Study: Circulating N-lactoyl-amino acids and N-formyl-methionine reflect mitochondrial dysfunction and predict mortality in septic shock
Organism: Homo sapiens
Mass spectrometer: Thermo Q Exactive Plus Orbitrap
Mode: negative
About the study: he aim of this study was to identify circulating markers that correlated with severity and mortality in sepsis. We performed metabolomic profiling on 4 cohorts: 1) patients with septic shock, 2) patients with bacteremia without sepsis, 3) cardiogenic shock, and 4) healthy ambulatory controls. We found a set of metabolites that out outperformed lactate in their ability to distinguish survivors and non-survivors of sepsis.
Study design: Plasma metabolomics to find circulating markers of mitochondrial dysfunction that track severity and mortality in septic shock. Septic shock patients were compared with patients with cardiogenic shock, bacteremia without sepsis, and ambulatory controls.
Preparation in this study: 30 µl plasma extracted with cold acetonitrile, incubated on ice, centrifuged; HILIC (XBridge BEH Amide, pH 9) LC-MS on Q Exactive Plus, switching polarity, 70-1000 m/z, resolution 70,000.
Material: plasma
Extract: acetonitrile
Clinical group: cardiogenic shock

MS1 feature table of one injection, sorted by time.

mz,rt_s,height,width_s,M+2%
625.360,225,5.0e4,12,-
230.997,226,6.3e5,6,-
274.003,226,5.8e5,5,-
100.004,226,5.7e5,6,-
330.919,226,4.7e5,7,-
230.023,226,4.6e5,6,-
128.047,226,3.0e5,7,-
305.055,226,2.5e5,7,-
312.909,226,2.4e5,7,-
332.916,226,2.2e5,8,-
322.093,226,1.7e5,10,-
341.124,226,1.5e5,7,-
479.229,226,1.2e5,7,-
228.088,226,1.0e5,5,-
582.296,226,9.9e4,7,-
314.906,226,9.8e4,10,-
307.052,226,7.5e4,5,-
343.096,226,7.2e4,6,-
519.224,226,5.7e4,7,-
275.982,226,5.2e4,9,-
375.007,227,4.5e5,6,-
233.084,227,3.6e5,7,-
253.145,227,3.5e5,12,-
207.014,227,3.5e5,10,-
495.037,227,3.3e5,5,-
243.160,227,3.0e5,11,-
301.637,227,3.0e5,5,-
137.987,227,2.5e5,6,-
497.034,227,2.2e5,5,-
344.157,227,1.9e5,13,-
345.156,227,1.8e5,6,-
297.652,227,1.4e5,12,-
303.135,227,1.3e5,9,-
232.020,227,1.3e5,11,-
283.069,227,1.3e5,7,-
500.279,227,1.3e5,7,-
325.166,227,1.2e5,5,-
328.998,227,8.5e4,8,-
97.030,227,8.2e4,6,-
259.013,227,8.0e4,6,-
